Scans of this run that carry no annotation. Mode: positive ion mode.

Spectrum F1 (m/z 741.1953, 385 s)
<pre>
149.043(11.7)
167.056(7.2)
221.085(5.9)
225.000(3.7)
225.045(7.3)
239.094(34.5)
240.100(6.1)
281.049(19.8)
285.015(4.2)
295.102(4.4)
296.107(3.9)
299.062(100.0)
300.062(21.9)
301.058(11.7)
344.978(8.1)
355.068(16.7)
356.071(9.2)
359.029(23.8)
360.029(13.2)
361.027(3.7)
415.035(17.1)
416.041(6.6)
429.086(38.9)
430.091(13.0)
431.086(7.0)
503.108(34.3)
504.109(19.1)
505.112(5.4)
</pre>

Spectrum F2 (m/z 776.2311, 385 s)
<pre>
114.059(17.0)
223.063(45.5)
224.066(19.4)
225.042(30.8)
226.041(12.3)
281.051(42.5)
287.012(11.4)
298.091(24.3)
299.061(28.7)
300.061(30.2)
341.018(29.0)
341.297(11.7)
355.067(58.3)
356.075(21.1)
357.069(14.1)
358.075(12.9)
359.025(25.2)
371.102(100.0)
372.099(85.1)
373.108(24.9)
374.095(12.3)
429.089(30.8)
431.098(19.7)
445.113(63.9)
503.111(22.3)
505.108(17.3)
773.570(22.9)
774.575(24.0)
</pre>

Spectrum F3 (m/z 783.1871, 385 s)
<pre>
99.077(5.4)
100.080(5.4)
108.089(8.8)
109.098(6.2)
114.055(5.0)
177.081(5.0)
194.998(7.2)
225.074(5.0)
227.070(6.6)
292.228(5.8)
299.061(10.8)
301.066(9.2)
307.160(5.6)
337.106(9.6)
357.077(5.6)
358.057(6.6)
360.010(6.2)
362.033(6.2)
374.099(5.2)
429.110(5.2)
430.089(7.4)
495.265(5.2)
607.404(6.8)
625.045(5.8)
663.452(8.2)
717.021(5.8)
781.187(100.0)
783.179(24.5)
</pre>

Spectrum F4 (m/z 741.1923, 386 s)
<pre>
147.063(9.3)
149.043(12.8)
167.055(12.3)
225.045(11.1)
239.094(19.1)
240.102(9.0)
281.052(11.3)
296.103(7.3)
299.064(100.0)
300.065(26.6)
301.064(14.0)
355.069(21.9)
356.076(13.5)
359.031(36.5)
360.035(9.0)
361.022(10.4)
373.080(8.7)
403.280(8.7)
415.034(33.2)
416.038(11.6)
417.041(11.0)
429.088(30.9)
430.088(20.5)
431.088(8.5)
433.340(6.6)
503.107(65.1)
504.107(32.1)
505.110(21.3)
</pre>

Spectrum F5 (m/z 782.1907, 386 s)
<pre>
117.086(29.5)
124.087(56.7)
137.105(16.1)
157.122(14.5)
225.042(37.8)
231.156(22.2)
278.982(14.5)
299.060(40.0)
300.083(24.4)
321.170(13.9)
331.237(15.0)
337.102(14.5)
338.102(16.1)
355.069(45.0)
356.068(18.9)
357.065(36.7)
358.074(19.4)
359.027(16.1)
371.103(20.6)
403.277(13.9)
430.076(22.2)
431.094(30.6)
445.150(17.8)
447.125(16.7)
562.416(15.0)
664.455(13.9)
682.150(16.1)
782.183(100.0)
</pre>

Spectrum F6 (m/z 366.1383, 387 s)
<pre>
95.085(11.2)
111.117(9.6)
137.957(7.6)
145.021(11.2)
150.025(7.3)
159.073(8.6)
168.989(6.6)
172.976(9.9)
175.151(7.6)
191.901(5.3)
203.175(8.6)
278.970(5.9)
279.116(6.6)
304.269(8.6)
322.163(18.2)
329.177(6.6)
343.685(11.9)
347.174(8.6)
352.774(10.2)
366.136(100.0)
</pre>

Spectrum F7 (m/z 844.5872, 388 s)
<pre>
167.105(6.7)
173.920(5.9)
180.111(7.8)
209.080(7.3)
212.030(6.7)
294.270(10.5)
313.199(5.7)
338.103(5.9)
338.289(6.7)
342.029(6.5)
357.252(9.2)
410.730(5.9)
427.301(9.7)
433.041(7.6)
456.066(5.9)
498.170(6.7)
572.893(11.3)
679.445(8.1)
796.894(8.6)
806.328(7.8)
833.587(7.3)
841.074(9.7)
841.458(7.0)
841.543(6.2)
842.537(7.0)
842.590(9.4)
842.752(9.2)
844.584(100.0)
</pre>

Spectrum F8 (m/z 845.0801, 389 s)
<pre>
87.040(5.8)
204.958(4.2)
206.138(4.2)
248.101(4.2)
271.114(4.3)
300.807(4.5)
305.869(7.8)
306.150(4.2)
331.230(6.1)
336.153(4.9)
369.256(6.0)
407.362(4.5)
431.301(4.7)
439.208(5.4)
447.299(5.1)
537.467(4.9)
563.418(5.1)
737.502(5.8)
738.509(4.3)
795.543(5.6)
803.065(5.8)
841.441(5.1)
841.999(5.8)
842.109(9.6)
842.605(7.6)
843.109(8.0)
843.570(15.2)
845.084(100.0)
</pre>

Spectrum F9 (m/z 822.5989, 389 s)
<pre>
87.040(25.7)
99.080(19.8)
101.093(24.0)
108.081(28.0)
115.073(14.1)
117.087(52.8)
137.106(35.2)
157.120(24.4)
159.135(14.9)
166.127(12.8)
175.134(35.6)
195.148(28.0)
204.149(25.7)
233.174(100.0)
262.198(27.6)
262.704(9.1)
291.217(24.6)
310.231(11.6)
320.227(9.5)
337.110(10.5)
349.264(19.4)
349.759(20.2)
378.275(17.3)
407.811(9.9)
425.315(13.0)
465.342(8.8)
541.381(11.6)
599.430(19.4)
</pre>

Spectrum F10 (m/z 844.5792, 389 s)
<pre>
175.137(3.0)
183.038(3.0)
252.914(4.1)
337.104(3.0)
360.247(3.2)
405.327(2.6)
443.227(2.6)
447.279(2.8)
453.337(2.8)
518.167(3.0)
535.523(3.7)
569.828(3.0)
591.599(6.5)
621.429(3.4)
630.257(2.6)
672.764(3.1)
677.490(2.9)
680.422(2.5)
737.526(4.0)
804.333(2.6)
821.418(3.4)
822.608(3.6)
837.185(3.4)
840.481(4.4)
841.526(6.9)
842.093(6.0)
842.606(7.0)
844.581(100.0)
</pre>

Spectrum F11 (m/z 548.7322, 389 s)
<pre>
87.037(46.1)
95.082(33.8)
99.080(47.7)
100.082(32.3)
101.088(30.8)
117.086(69.2)
137.104(100.0)
173.119(26.1)
190.900(40.0)
194.145(33.8)
215.000(32.3)
225.116(61.5)
290.917(35.4)
296.307(27.7)
298.355(30.8)
307.162(29.2)
339.107(32.3)
359.206(30.8)
380.729(27.7)
395.207(29.2)
440.157(46.1)
455.355(29.2)
459.804(35.4)
483.369(35.4)
484.358(27.7)
487.814(36.9)
546.340(29.2)
547.212(40.0)
</pre>

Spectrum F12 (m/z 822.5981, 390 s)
<pre>
87.039(18.4)
99.077(33.8)
101.093(41.3)
108.082(21.8)
115.072(30.0)
117.089(86.3)
137.104(87.4)
157.123(17.7)
159.137(41.7)
166.123(25.9)
175.130(100.0)
204.153(45.7)
215.164(13.3)
231.170(12.6)
233.175(60.7)
262.196(56.0)
291.216(89.4)
292.222(14.0)
300.219(19.5)
309.227(14.7)
320.237(19.1)
320.741(14.3)
349.254(11.6)
367.264(17.4)
367.702(14.0)
387.286(31.4)
715.515(13.6)
773.561(12.6)
</pre>

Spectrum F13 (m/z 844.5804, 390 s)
<pre>
81.028(2.9)
117.069(2.5)
117.086(2.6)
157.099(2.9)
178.129(2.5)
203.140(2.3)
233.178(2.2)
238.985(2.4)
273.183(2.3)
289.093(2.4)
293.201(2.4)
350.276(3.6)
359.227(2.9)
448.304(2.9)
563.386(3.8)
589.734(3.3)
611.290(2.9)
621.424(2.9)
628.638(2.6)
699.993(2.4)
790.218(2.9)
795.526(2.9)
834.087(3.2)
835.068(5.1)
841.677(2.9)
842.102(5.4)
842.611(3.3)
844.580(100.0)
</pre>

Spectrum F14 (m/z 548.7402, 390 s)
<pre>
87.042(18.0)
108.082(64.7)
115.072(15.8)
117.088(100.0)
137.026(13.7)
137.104(21.6)
155.071(20.1)
166.124(21.6)
175.132(38.1)
175.157(13.7)
185.118(13.7)
186.124(28.8)
187.028(14.4)
191.059(18.7)
195.147(17.3)
263.031(18.0)
298.344(15.1)
305.142(13.7)
307.139(18.7)
307.201(20.1)
337.135(20.9)
366.918(15.1)
374.728(18.0)
425.297(13.7)
435.730(18.0)
464.217(14.4)
484.366(22.3)
491.714(18.0)
</pre>

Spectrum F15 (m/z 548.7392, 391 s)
<pre>
87.042(30.0)
102.095(28.8)
108.082(38.7)
115.071(27.5)
117.087(71.2)
125.126(28.8)
137.105(65.0)
151.107(27.5)
159.063(32.5)
166.127(28.8)
167.134(32.5)
170.116(38.7)
175.130(47.5)
192.999(43.8)
204.147(37.5)
233.178(100.0)
270.110(31.2)
277.211(30.0)
323.137(32.5)
348.166(35.0)
377.203(28.8)
379.280(28.8)
409.249(31.2)
470.268(28.8)
474.805(32.5)
493.993(36.3)
505.147(28.8)
506.055(31.2)
</pre>

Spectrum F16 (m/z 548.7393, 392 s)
<pre>
81.063(21.0)
87.048(27.3)
99.077(52.4)
100.080(16.8)
108.079(99.3)
113.126(23.1)
115.068(18.2)
117.087(52.4)
117.958(28.0)
137.105(48.2)
137.132(22.4)
160.980(20.3)
166.127(16.8)
175.132(81.8)
176.135(25.9)
207.138(18.9)
233.173(100.0)
277.266(18.9)
291.204(23.1)
309.234(16.8)
337.102(39.2)
351.084(16.1)
367.266(16.1)
379.272(20.3)
425.305(16.1)
435.208(17.5)
436.934(16.8)
503.082(20.3)
</pre>

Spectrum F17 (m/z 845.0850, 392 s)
<pre>
99.076(2.7)
117.961(2.3)
165.130(2.1)
175.121(2.7)
186.120(2.3)
233.182(3.1)
244.174(3.1)
264.178(2.5)
266.141(2.2)
293.705(2.7)
340.238(2.1)
349.252(2.6)
369.258(2.8)
417.265(3.2)
447.296(4.3)
505.330(4.2)
563.389(3.2)
571.399(2.5)
621.421(4.9)
681.505(2.8)
709.499(2.4)
737.495(3.3)
782.114(2.2)
842.092(10.0)
842.606(10.7)
843.097(5.3)
843.568(11.0)
845.085(100.0)
</pre>

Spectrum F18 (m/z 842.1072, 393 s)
<pre>
136.088(49.3)
151.111(36.0)
157.122(54.7)
179.073(45.3)
179.142(48.0)
186.122(70.7)
188.043(49.3)
235.160(32.0)
245.093(32.0)
255.156(49.3)
291.215(89.4)
350.204(38.7)
399.223(40.0)
412.219(32.0)
428.784(33.3)
469.299(40.0)
484.904(30.7)
505.339(100.0)
640.885(32.0)
679.441(32.0)
737.422(38.7)
764.605(33.3)
800.768(32.0)
822.288(34.7)
839.546(37.3)
839.698(62.7)
840.057(48.0)
842.110(54.7)
</pre>

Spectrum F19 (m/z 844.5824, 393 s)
<pre>
115.075(2.7)
157.103(2.1)
157.125(2.6)
159.058(2.0)
206.142(2.0)
244.159(2.6)
261.163(2.7)
264.174(2.0)
289.218(2.1)
302.206(2.2)
313.197(3.0)
314.851(2.3)
331.231(3.1)
338.835(2.1)
401.195(2.3)
417.868(2.0)
505.329(2.6)
546.916(2.0)
621.419(2.7)
664.255(2.6)
737.488(3.0)
750.334(2.1)
796.534(3.1)
835.556(2.5)
841.547(2.1)
842.095(3.9)
842.597(9.4)
844.582(100.0)
</pre>

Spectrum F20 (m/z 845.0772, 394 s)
<pre>
81.026(3.0)
121.098(4.1)
157.106(3.9)
176.989(2.9)
186.985(4.0)
244.166(3.4)
252.014(3.0)
273.195(3.6)
332.203(4.5)
371.788(2.9)
505.322(2.7)
523.315(3.1)
615.220(2.7)
621.422(6.1)
726.603(3.1)
737.530(4.0)
752.530(2.9)
783.990(3.0)
808.261(3.1)
823.278(4.5)
832.562(3.2)
833.567(4.5)
841.563(5.0)
842.087(8.2)
842.360(3.1)
842.588(5.9)
843.109(5.1)
845.083(100.0)
</pre>

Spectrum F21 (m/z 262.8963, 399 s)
<pre>
95.081(2.3)
116.965(2.8)
150.941(1.7)
150.957(3.0)
161.054(3.3)
175.115(2.9)
175.993(2.9)
195.006(1.5)
205.049(1.4)
220.869(1.4)
221.148(1.9)
222.856(2.1)
232.880(2.1)
233.899(2.9)
234.902(3.0)
235.895(6.0)
238.880(1.9)
240.876(2.6)
241.907(1.5)
251.858(1.8)
251.914(2.5)
252.901(2.1)
256.897(1.8)
261.131(100.0)
</pre>

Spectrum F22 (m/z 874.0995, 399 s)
<pre>
117.088(5.5)
119.951(3.7)
203.091(4.1)
215.139(6.7)
233.170(5.9)
322.723(3.6)
355.058(4.4)
357.151(3.7)
383.246(3.7)
396.876(4.2)
447.299(4.1)
496.451(3.6)
549.492(4.1)
567.332(4.7)
598.441(3.6)
612.905(3.7)
680.433(5.4)
715.423(3.6)
736.814(4.4)
777.539(3.6)
795.527(8.3)
844.207(4.7)
854.661(3.7)
865.720(3.9)
871.623(8.8)
872.309(3.7)
872.586(13.5)
874.100(100.0)
</pre>

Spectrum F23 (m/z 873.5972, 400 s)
<pre>
157.109(4.0)
175.130(6.1)
215.143(5.7)
235.168(6.2)
237.066(3.9)
293.705(4.4)
338.867(2.8)
402.946(4.6)
408.255(6.1)
444.067(3.1)
447.289(5.7)
546.363(4.4)
563.389(3.2)
579.550(3.4)
679.461(5.3)
680.499(4.0)
734.314(4.0)
737.462(3.4)
795.125(3.0)
812.818(3.0)
851.764(5.0)
854.583(3.9)
867.430(4.6)
870.121(3.4)
871.127(11.5)
871.568(4.9)
871.637(3.8)
873.599(100.0)
</pre>

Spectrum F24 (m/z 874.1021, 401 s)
<pre>
101.094(2.8)
108.081(3.8)
145.020(3.1)
185.116(3.4)
203.012(3.3)
215.140(3.6)
244.035(3.8)
244.176(3.9)
273.188(2.9)
332.948(3.1)
399.131(3.1)
418.299(3.3)
418.774(4.4)
447.283(9.1)
476.331(3.7)
563.378(3.3)
566.398(3.7)
650.478(3.1)
679.456(5.2)
705.338(3.3)
737.499(4.1)
869.287(3.1)
871.122(13.2)
871.652(5.0)
872.132(3.3)
872.543(3.5)
872.593(12.3)
874.099(100.0)
</pre>

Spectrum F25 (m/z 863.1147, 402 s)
<pre>
81.026(19.2)
115.071(28.1)
117.088(46.4)
157.100(25.0)
175.131(42.8)
186.123(73.9)
215.143(54.4)
233.179(24.7)
244.163(36.4)
273.185(100.0)
301.198(18.1)
302.210(88.3)
302.711(37.5)
331.223(34.2)
360.249(38.9)
389.248(22.5)
418.788(18.9)
445.275(21.7)
447.305(24.4)
505.336(45.8)
545.370(22.8)
563.371(20.8)
621.429(30.3)
679.458(34.2)
737.508(25.6)
795.541(21.1)
854.581(20.8)
859.570(23.9)
</pre>

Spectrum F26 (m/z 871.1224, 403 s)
<pre>
99.075(19.9)
101.094(16.7)
115.073(16.7)
175.135(23.1)
176.137(27.6)
177.117(17.9)
186.120(17.3)
195.145(17.3)
215.142(17.3)
235.897(15.4)
243.104(22.4)
263.166(17.9)
299.727(23.7)
340.734(21.2)
438.840(19.2)
445.274(17.9)
560.926(17.3)
561.492(17.9)
564.388(17.9)
621.415(16.0)
708.415(17.9)
793.519(21.8)
823.849(21.2)
831.587(17.9)
853.577(29.5)
860.155(16.0)
862.573(16.0)
871.126(100.0)
</pre>

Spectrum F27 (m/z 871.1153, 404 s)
<pre>
99.080(54.9)
115.070(56.4)
175.134(37.1)
197.112(67.8)
225.073(40.3)
231.121(46.8)
236.109(62.9)
302.204(54.9)
331.232(45.1)
337.099(43.6)
390.268(37.1)
398.278(38.7)
447.282(41.9)
447.325(46.8)
469.774(40.3)
513.337(38.7)
556.089(38.7)
621.428(100.0)
624.436(38.7)
677.464(38.7)
679.460(50.0)
707.433(38.7)
740.665(46.8)
816.677(40.3)
838.533(54.9)
843.771(45.1)
867.304(67.8)
868.086(38.7)
</pre>

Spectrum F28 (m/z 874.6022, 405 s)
<pre>
166.133(7.8)
175.131(7.0)
186.121(8.0)
203.091(5.7)
215.143(9.3)
219.901(6.0)
244.169(10.5)
360.039(8.2)
389.260(7.2)
415.748(7.8)
443.213(5.7)
503.313(6.5)
510.929(10.7)
519.321(5.7)
550.521(5.7)
621.410(8.0)
688.262(5.7)
738.505(7.0)
764.259(7.8)
767.943(6.5)
776.182(6.0)
814.865(8.8)
831.202(6.2)
851.603(6.0)
871.130(23.5)
871.624(21.7)
872.124(17.3)
874.599(100.0)
</pre>

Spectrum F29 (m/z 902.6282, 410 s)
<pre>
161.005(6.6)
215.089(6.4)
255.149(6.1)
285.925(6.9)
313.219(9.4)
331.241(7.2)
353.235(6.6)
361.032(6.4)
402.979(6.1)
403.276(10.8)
447.295(7.5)
494.052(6.6)
509.923(6.6)
533.332(6.1)
535.022(5.8)
585.466(8.9)
586.169(8.0)
611.006(6.6)
679.482(9.4)
761.463(10.5)
839.971(8.3)
855.599(6.1)
858.221(7.2)
865.296(9.1)
888.293(6.4)
899.686(6.4)
900.125(6.4)
902.624(100.0)
</pre>

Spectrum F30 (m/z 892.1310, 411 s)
<pre>
149.044(22.3)
157.119(16.8)
186.124(21.3)
223.059(20.3)
227.041(15.1)
238.122(15.1)
239.089(16.1)
244.165(22.0)
285.007(16.5)
297.083(18.6)
299.064(20.6)
355.071(100.0)
356.071(21.7)
357.072(16.8)
359.041(19.6)
371.104(80.4)
372.099(54.0)
389.254(19.9)
429.085(60.8)
431.090(16.1)
445.121(38.8)
447.303(22.7)
504.108(16.8)
563.369(25.8)
679.485(16.1)
795.542(22.7)
817.212(16.8)
875.249(15.5)
</pre>

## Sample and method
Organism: Homo sapiens
Mass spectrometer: maXis
Run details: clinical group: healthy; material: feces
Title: DrugMetabolism
Keywords: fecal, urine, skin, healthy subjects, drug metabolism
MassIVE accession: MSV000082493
